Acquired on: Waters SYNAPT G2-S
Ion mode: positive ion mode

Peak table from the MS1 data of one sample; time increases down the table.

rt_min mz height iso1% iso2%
0.56 144.992 8.3e3 - -
0.62 129.015 1.2e4 - -
0.71 114.066 3.6e5 - -
0.71 132.077 1.6e4 - -
0.71 118.086 1.0e4 - -
0.77 144.102 4.7e5 6 -
0.77 212.103 1.6e4 - -
0.77 164.920 5.3e3 - -
0.77 156.077 5.1e3 - -
0.77 116.107 4.8e3 - -
0.77 314.084 4.4e3 - -
0.77 244.078 3.9e3 - -
0.85 181.072 8.7e4 - -
0.85 142.086 3.1e4 - -
0.85 137.046 2.5e4 - -
0.85 182.080 2.2e4 - -
0.85 220.119 2.2e4 - -
0.85 150.077 2.1e4 - -
0.85 136.076 1.8e4 - -
0.85 136.039 1.7e4 - -
0.85 184.058 1.5e4 - -
0.85 170.092 1.1e4 - -
0.85 124.076 1.1e4 - -
0.85 130.050 1.0e4 - -
0.85 126.055 1.0e4 - -
0.85 154.049 7.6e3 - -
0.85 152.070 6.3e3 - -
0.85 144.065 5.8e3 - -
0.85 100.076 5.6e3 - -
0.85 116.071 5.6e3 - -
0.85 136.062 4.7e3 - -
0.85 125.071 4.4e3 - -
0.85 204.086 4.3e3 - -
0.85 198.076 4.0e3 - -
0.85 231.097 3.9e3 - -
0.85 164.071 3.8e3 - -
0.85 190.118 3.8e3 - -
0.91 167.056 3.0e5 7 1
0.91 267.058 1.0e4 - -
0.91 230.989 7.4e3 - -
